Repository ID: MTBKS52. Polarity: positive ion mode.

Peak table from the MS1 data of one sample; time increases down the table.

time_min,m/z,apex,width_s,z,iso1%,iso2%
4.27,340.067,1.3e1,3,-,-,-
4.28,595.408,4.0e1,3,-,-,-
4.28,633.119,2.9e1,5,-,-,-
4.28,945.161,1.8e1,3,-,-,-
4.29,1211.304,6.7e1,2,-,-,-
4.29,1836.385,5.0e1,2,-,-,-
4.29,596.899,4.7e1,3,-,-,-
4.29,529.044,4.7e1,3,-,-,-
4.29,1783.482,3.8e1,2,-,-,-
4.29,552.307,3.5e1,3,-,-,-
4.29,325.049,3.3e1,5,-,-,-
4.30,945.644,4.3e1,3,-,-,-
4.30,646.076,2.9e1,3,-,-,-
4.30,619.139,2.3e1,4,-,-,-
4.30,647.080,2.0e1,2,-,-,-
4.30,533.161,1.5e1,3,-,-,-
4.30,169.980,1.4e1,9,-,-,-
4.31,186.959,3.4e1,4,-,-,-
4.31,486.031,1.1e1,4,-,-,-
4.32,577.144,2.4e1,3,-,-,-
4.33,141.958,5.3e1,16,-,-,-
4.34,115.969,1.7e1,6,-,-,-
4.35,112.958,2.0e1,5,-,-,-
4.35,593.159,2.1e1,7,-,-,-
4.35,156.965,1.3e1,6,-,-,-
4.36,741.206,3.5e1,3,-,-,-
4.36,145.929,1.7e1,5,-,-,-
4.36,171.994,1.4e1,12,-,-,-
4.37,114.969,1.3e1,6,-,-,-
4.38,566.166,6.9e1,4,-,-,-
4.38,779.170,3.8e1,3,-,-,-
4.38,611.157,3.7e1,15,-,-,-
4.38,433.123,2.5e1,4,-,-,-
4.38,812.091,1.5e1,4,-,-,-
4.39,664.084,3.7e1,5,-,-,-
4.41,771.208,4.6e1,4,-,-,-
4.41,100.509,1.4e1,3,-,-,-
4.41,840.123,5.4e1,3,-,-,-
4.41,1305.280,2.1e1,3,-,-,-
4.41,623.119,1.8e1,4,-,-,-
4.41,520.353,1.1e1,4,-,-,-
4.42,819.192,6.1e1,3,-,-,-
4.42,652.122,2.5e1,3,-,-,-
4.43,340.050,4.1e1,3,-,-,-
4.43,663.125,2.9e1,5,-,-,-
4.43,625.418,2.7e1,2,-,-,-
4.43,139.986,1.2e1,5,-,-,-
4.44,177.056,1.7e1,2,-,-,-
4.45,579.176,5.9e1,4,-,-,-
4.45,145.932,1.8e1,9,-,-,-
4.46,339.073,2.2e1,3,-,-,-
4.47,155.037,2.2e1,3,-,-,-
4.47,737.426,1.8e1,4,-,-,-
4.48,736.745,2.7e1,3,-,-,-
4.48,248.969,1.3e1,4,-,-,-
4.49,536.227,1.5e1,6,-,-,-
4.52,114.973,1.4e1,9,-,-,-
4.52,596.168,7.1e1,4,-,-,-
4.52,186.958,5.0e1,9,-,-,-
4.52,117.935,1.4e1,7,-,-,-
4.53,130.968,7.1e1,9,-,-,-
4.53,579.167,5.5e1,6,-,-,-
4.53,682.136,3.4e1,4,-,-,-
4.53,241.886,1.3e1,5,-,-,-
4.54,171.994,1.6e1,6,-,-,-
4.55,339.067,1.8e1,4,-,-,-
4.55,154.997,1.4e1,5,-,-,-
4.55,578.160,1.2e1,5,-,-,-
4.56,145.936,1.8e1,8,-,-,-
4.57,423.122,2.4e1,4,-,-,-
4.57,111.980,2.1e1,6,-,-,-
4.58,610.188,1.5e1,3,-,-,-
4.61,186.953,4.3e1,4,-,-,-
4.63,112.016,2.3e1,17,-,-,-
4.63,107.069,1.2e1,3,-,-,-
4.64,233.085,3.8e1,2,-,-,-
4.64,154.988,2.3e1,5,-,-,-
4.65,559.166,2.7e1,2,-,-,-
4.66,137.061,3.0e1,4,-,-,-
4.66,111.985,2.1e1,15,-,-,-
4.66,157.999,1.5e1,9,-,-,-
4.66,100.505,1.4e1,3,-,-,-
4.67,788.207,4.8e1,3,-,-,-
4.68,609.178,4.5e1,5,-,-,-
4.68,165.055,2.1e1,3,-,-,-
4.68,156.969,1.6e1,7,-,-,-
4.68,667.180,1.5e1,3,-,-,-
4.69,540.238,3.6e1,4,-,-,-
4.69,545.197,2.8e1,2,-,-,-
4.69,313.148,2.2e1,4,-,-,-
4.70,115.967,2.0e1,8,-,-,-
4.71,143.957,1.5e1,9,-,-,-
4.74,141.961,5.6e1,32,-,-,-
4.74,437.991,2.7e1,2,-,-,-
4.75,655.193,5.2e1,4,-,-,-
4.75,186.959,5.0e1,17,-,-,-
4.76,479.115,7.4e1,3,-,-,-
4.76,114.972,1.9e1,5,-,-,-
4.76,597.166,1.2e1,4,-,-,-
4.79,625.186,2.6e1,6,-,-,-
4.79,577.159,6.4e1,8,-,-,-
4.79,115.964,2.1e1,4,-,-,-
4.79,411.195,1.2e1,3,-,-,-
4.80,128.952,6.4e1,6,-,-,-
4.80,100.509,1.5e1,10,-,-,-
4.83,143.957,1.2e1,3,-,-,-
4.84,147.043,4.4e1,5,-,-,-
4.85,678.089,5.7e1,3,-,-,-
4.85,856.153,4.3e1,4,-,-,-
4.85,679.095,4.1e1,3,-,-,-
4.85,156.968,1.3e1,5,-,-,-
4.85,795.125,5.9e1,2,1,44,-
4.85,800.198,4.5e1,5,-,-,-
4.85,211.134,1.3e1,6,-,-,-
4.86,825.626,1.5e1,2,-,-,-
4.87,1541.418,5.2e1,4,1,110,-
4.87,813.184,3.1e1,5,-,-,-
4.87,770.851,3.0e1,4,-,-,-
4.88,1594.338,6.9e1,3,-,-,-
4.88,797.669,6.2e1,4,1,41,-
4.88,827.129,4.8e1,4,-,-,-
4.88,785.185,4.5e1,2,-,-,-
4.88,810.171,2.5e1,2,-,-,-
4.89,649.079,4.1e1,3,-,-,-
4.90,413.066,4.7e1,5,-,-,-
4.90,509.134,6.0e1,3,-,-,-
4.90,595.166,5.7e1,12,-,-,-
4.90,625.184,2.4e1,6,-,-,-
4.90,348.086,2.1e1,3,-,-,-
4.91,464.118,1.1e1,2,-,-,-
4.92,463.132,3.6e1,4,-,-,-
4.92,851.256,3.3e1,3,-,-,-
4.93,175.150,3.0e1,2,-,-,-
4.94,112.962,1.1e1,5,-,-,-
4.96,128.954,6.4e1,8,-,-,-
4.96,579.170,4.6e1,2,-,-,-
4.97,182.189,4.3e1,3,-,-,-
4.97,355.125,4.1e1,3,-,-,-
4.97,115.967,1.8e1,9,-,-,-
5.00,671.176,6.1e1,3,-,-,-
5.01,510.234,3.4e1,3,-,-,-
5.01,110.017,2.0e1,9,-,-,-
5.02,594.264,3.7e1,5,-,-,-
5.02,115.963,2.3e1,7,-,-,-
5.02,145.928,2.3e1,3,-,-,-
5.04,569.311,4.7e1,4,-,-,-
5.04,209.156,2.7e1,3,-,-,-
5.04,561.152,1.2e1,5,-,-,-
5.05,801.209,2.8e1,3,-,-,-
5.05,661.160,2.3e1,4,-,-,-
5.05,772.218,2.0e1,4,-,-,-
5.06,169.981,2.0e1,5,-,-,-
5.06,114.971,1.2e1,3,-,-,-
5.07,112.957,1.5e1,4,-,-,-
5.07,141.960,5.5e1,11,-,-,-
5.07,111.983,2.7e1,6,-,-,-
5.07,100.508,1.4e1,4,-,-,-
5.08,347.073,5.5e1,3,-,-,-
5.09,113.965,7.3e1,57,-,-,-
5.09,509.130,7.3e1,4,-,-,-
5.09,110.019,1.6e1,4,-,-,-
5.09,689.204,1.4e1,2,-,-,-
5.11,307.102,4.1e1,3,-,-,-
5.12,112.017,2.6e1,36,-,-,-
5.12,177.052,1.5e1,4,-,-,-
5.12,448.199,1.4e1,3,-,-,-
5.12,117.940,1.2e1,5,-,-,-
5.12,145.050,1.2e1,4,-,-,-
5.13,145.932,2.0e1,4,-,-,-
5.14,596.170,1.8e1,4,-,-,-
5.14,318.028,1.7e1,3,-,-,-
5.15,317.030,6.3e1,5,-,-,-
5.15,115.968,2.5e1,9,-,-,-
5.15,169.976,2.2e1,9,-,-,-
5.15,824.118,1.1e1,3,-,-,-
5.16,114.073,1.2e1,5,-,-,-
5.17,139.990,1.4e1,7,-,-,-
5.18,157.998,1.5e1,4,-,-,-
5.18,184.978,1.5e1,5,-,-,-
5.20,110.017,2.5e1,11,-,-,-
5.21,111.983,2.6e1,3,-,-,-
5.23,209.152,1.3e1,3,-,-,-
5.23,550.244,1.2e1,4,-,-,-
5.23,169.979,2.1e1,7,-,-,-
5.23,114.971,1.4e1,5,-,-,-
5.23,100.509,1.4e1,4,-,-,-
5.24,247.979,1.9e1,3,-,-,-
5.25,115.964,2.0e1,3,-,-,-
5.27,111.985,2.5e1,7,-,-,-
5.27,143.956,1.5e1,4,-,-,-
5.28,741.195,1.6e1,4,-,-,-
5.29,1530.300,4.7e1,3,-,-,-
5.29,525.122,4.3e1,4,-,-,-
5.30,757.189,4.2e1,3,-,-,-
5.30,590.071,3.6e1,4,1,45,-
5.30,829.180,2.9e1,3,-,-,-
5.30,631.093,2.3e1,3,-,-,-
5.30,145.930,2.1e1,6,-,-,-
5.31,522.251,3.1e1,5,-,-,-
5.31,112.014,2.7e1,5,-,-,-
5.32,592.044,6.5e1,2,1,53,-
5.33,955.266,2.5e1,3,-,-,-
5.33,112.958,2.2e1,9,-,-,-
5.34,145.937,2.4e1,3,-,-,-
5.34,508.110,2.2e1,3,-,-,-
5.34,845.207,2.2e1,2,-,-,-
5.35,143.961,1.5e1,5,-,-,-
5.38,159.967,1.8e1,6,-,-,-
5.39,100.507,1.6e1,5,-,-,-
5.39,114.968,1.4e1,9,-,-,-
5.39,185.115,3.1e1,3,-,-,-
5.42,115.966,2.8e1,5,-,-,-
5.42,169.979,2.0e1,10,-,-,-
5.43,684.195,1.3e1,4,-,-,-
5.44,159.961,1.5e1,4,-,-,-
5.45,112.957,2.3e1,5,-,-,-
5.49,509.140,3.0e1,3,-,-,-
5.49,112.016,3.0e1,15,-,-,-
5.49,441.202,2.2e1,3,-,-,-
5.49,171.993,1.7e1,3,-,-,-
5.49,114.974,1.4e1,6,-,-,-
5.50,833.245,4.4e1,2,-,-,-
5.52,495.146,3.9e1,3,-,-,-
5.52,111.986,3.3e1,5,-,-,-
5.52,112.956,1.8e1,6,-,-,-
5.53,514.154,3.5e1,2,-,-,-
5.53,491.132,2.7e1,5,-,-,-
5.53,722.243,2.3e1,4,-,-,-
5.53,114.972,1.2e1,3,-,-,-
5.54,671.200,3.4e1,3,-,-,-
5.55,171.998,2.4e1,4,-,-,-
5.55,716.196,1.7e1,4,-,-,-
5.55,396.070,1.3e1,3,-,-,-
5.56,802.223,3.0e1,3,-,-,-
5.56,159.966,2.1e1,13,-,-,-
5.56,836.270,1.4e1,4,-,-,-
5.56,115.968,2.1e1,4,-,-,-
5.56,139.984,1.2e1,4,-,-,-
5.57,141.960,5.8e1,24,-,-,-
5.57,595.302,1.9e1,3,-,-,-
5.61,171.990,1.9e1,7,-,-,-
5.61,154.990,1.8e1,5,-,-,-
5.61,117.942,1.3e1,4,-,-,-
5.63,186.957,5.8e1,48,-,-,-
5.63,468.227,3.8e1,3,-,-,-
5.63,115.963,1.7e1,4,-,-,-
5.65,141.957,5.1e1,7,-,-,-
5.67,803.241,5.5e1,4,-,-,-
5.67,771.236,3.2e1,3,-,-,-
5.69,111.981,2.8e1,10,-,-,-
5.69,112.955,1.2e1,3,-,-,-
5.70,143.959,1.8e1,7,-,-,-
5.71,110.018,2.4e1,33,-,-,-
5.71,149.956,1.2e1,5,-,-,-
5.72,773.264,2.6e1,4,-,-,-
5.73,303.887,1.2e1,5,-,-,-
5.74,115.967,2.2e1,10,-,-,-
5.74,207.152,1.1e1,4,-,-,-
5.75,772.209,3.1e1,3,-,-,-
5.76,145.931,1.8e1,14,-,-,-
5.76,117.941,1.7e1,3,-,-,-
5.76,112.961,1.6e1,7,-,-,-
5.77,158.006,1.4e1,10,-,-,-
5.79,331.080,5.2e1,5,-,-,-
5.79,154.988,1.8e1,7,-,-,-
5.79,467.057,1.6e1,2,-,-,-
5.81,171.989,2.0e1,5,-,-,-
5.82,112.017,2.9e1,5,-,-,-
5.82,156.967,1.3e1,3,-,-,-
5.83,759.217,3.7e1,4,-,-,-
5.83,177.053,1.2e1,10,-,-,-
5.84,801.207,1.2e1,5,-,-,-
5.89,237.958,6.9e1,3,-,-,-
5.89,233.984,3.0e1,4,-,-,-
5.89,775.191,2.4e1,4,-,-,-
5.89,115.965,2.3e1,10,-,-,-
5.89,121.027,2.1e1,3,-,-,-
5.89,188.991,1.6e1,3,-,-,-
5.90,139.039,5.1e1,4,-,-,-
5.90,329.978,3.6e1,3,-,-,-
5.92,831.232,3.5e1,4,-,-,-
5.93,689.214,2.1e1,3,-,-,-
5.93,159.971,1.8e1,4,-,-,-
5.94,140.962,1.2e1,5,-,-,-
5.95,186.960,5.9e1,11,-,-,-
5.97,1705.254,1.1e1,5,-,-,-
5.98,111.983,3.8e1,14,-,-,-
5.98,687.191,2.5e1,2,-,-,-
6.00,114.970,1.5e1,7,-,-,-
6.00,171.994,2.0e1,9,-,-,-
6.02,258.881,1.4e1,3,-,-,-
6.04,141.960,6.1e1,20,-,-,-
6.04,112.956,2.5e1,7,-,-,-
6.05,100.508,2.2e1,43,-,-,-
6.05,159.967,1.5e1,3,-,-,-
6.05,128.952,7.2e1,30,-,-,-
6.06,143.962,1.6e1,4,-,-,-
6.08,659.195,4.1e1,4,-,-,-
6.08,139.989,1.2e1,5,-,-,-
6.10,171.995,2.2e1,5,-,-,-
6.11,671.192,3.1e1,3,-,-,-
6.11,111.518,1.2e1,7,-,-,-
6.12,156.967,2.0e1,5,-,-,-
6.13,114.973,2.0e1,3,-,-,-
6.15,331.078,2.3e1,3,-,-,-
6.15,117.936,1.8e1,3,-,-,-
6.15,182.986,1.6e1,5,-,-,-
6.16,149.955,1.6e1,15,-,-,-
6.17,171.993,2.0e1,8,-,-,-
6.18,141.960,6.4e1,17,-,-,-
6.20,241.883,1.5e1,3,-,-,-
6.20,158.007,1.3e1,5,-,-,-
6.22,169.978,2.6e1,4,-,-,-
6.22,447.218,1.3e1,3,-,-,-
6.23,557.163,4.6e1,3,-,-,-
6.24,558.178,1.7e1,4,-,-,-
6.24,111.519,1.5e1,3,-,-,-
6.24,142.969,1.2e1,9,-,-,-
6.25,111.983,2.5e1,5,-,-,-
6.25,114.970,1.4e1,5,-,-,-
6.27,115.967,2.5e1,13,-,-,-
6.27,169.976,2.4e1,26,-,-,-
6.27,140.995,1.2e1,8,-,-,-
6.28,143.957,1.5e1,6,-,-,-
6.29,112.016,4.2e1,22,-,-,-
6.29,197.082,1.1e1,5,-,-,-
6.32,161.132,2.6e1,3,-,-,-
6.33,115.962,2.0e1,6,-,-,-
6.35,154.992,2.1e1,5,-,-,-
6.36,669.182,5.2e1,4,-,-,-
6.36,110.017,3.4e1,26,-,-,-
6.38,478.148,3.7e1,4,-,-,-
6.38,447.217,3.5e1,3,-,-,-
6.40,778.233,5.9e1,3,1,59,-
6.40,832.166,2.8e1,4,-,-,-
6.40,1580.449,2.2e1,3,-,-,-
6.41,778.216,4.8e1,3,-,-,-
6.41,547.288,2.9e1,2,-,-,-
6.42,111.984,3.2e1,6,-,-,-
6.42,659.119,1.8e1,5,-,-,-
6.42,143.960,1.4e1,4,-,-,-
6.42,158.001,1.2e1,4,-,-,-
6.43,112.956,1.4e1,5,-,-,-
6.45,169.977,2.3e1,4,-,-,-
6.45,159.964,1.6e1,6,-,-,-
6.45,114.973,1.4e1,3,-,-,-
6.49,141.961,5.8e1,11,-,-,-
6.49,241.884,2.0e1,6,-,-,-
6.49,139.986,1.5e1,7,-,-,-
6.50,258.886,1.6e1,5,-,-,-
6.53,171.990,1.7e1,6,-,-,-
6.53,149.949,1.2e1,6,-,-,-
6.56,112.016,3.7e1,22,-,-,-
6.57,169.980,3.0e1,10,-,-,-
6.58,186.957,7.1e1,34,-,-,-
6.58,145.929,2.0e1,3,-,-,-
6.60,159.967,2.1e1,4,-,-,-
6.61,184.978,1.8e1,5,-,-,-
6.61,145.925,1.5e1,4,-,-,-
6.62,800.281,2.0e1,4,-,-,-
6.62,154.997,1.5e1,5,-,-,-
6.62,550.297,1.5e1,4,-,-,-
6.66,145.932,2.1e1,6,-,-,-
6.67,112.959,2.3e1,9,-,-,-
6.67,169.976,2.3e1,14,-,-,-
6.68,117.962,1.4e1,8,-,-,-
6.71,159.965,1.7e1,3,-,-,-
6.71,241.885,1.4e1,3,-,-,-
6.72,158.001,1.5e1,3,-,-,-
6.73,143.959,2.1e1,12,-,-,-
6.76,110.018,2.9e1,11,-,-,-
6.79,139.990,2.7e1,10,-,-,-
6.80,145.927,1.8e1,7,-,-,-
6.80,156.968,1.7e1,8,-,-,-
6.81,241.885,2.1e1,3,-,-,-
6.82,171.994,2.0e1,6,-,-,-
6.82,149.953,1.6e1,8,-,-,-
6.82,154.987,2.6e1,14,-,-,-
6.83,111.983,4.3e1,24,-,-,-
6.83,112.963,1.8e1,6,-,-,-
6.83,303.885,1.3e1,5,-,-,-
6.85,115.966,2.8e1,29,-,-,-
6.86,111.520,1.4e1,19,-,-,-
6.87,140.997,1.3e1,2,-,-,-
6.88,186.959,7.1e1,5,-,-,-
6.89,117.968,1.2e1,4,-,-,-
6.90,114.972,1.5e1,4,-,-,-
6.90,158.003,1.2e1,5,-,-,-
6.91,599.173,1.6e1,5,1,31,-
6.92,112.013,4.5e1,6,-,-,-
6.92,149.952,1.3e1,6,-,-,-
6.94,159.961,1.6e1,9,-,-,-
6.97,154.993,2.1e1,9,-,-,-
6.97,143.953,1.1e1,4,-,-,-
6.98,184.982,2.0e1,5,-,-,-
6.99,169.977,2.8e1,3,-,-,-
7.00,599.307,5.6e1,5,-,-,-
7.01,557.155,2.0e1,4,-,-,-
7.02,143.957,1.4e1,6,-,-,-
7.03,497.146,2.8e1,3,-,-,-
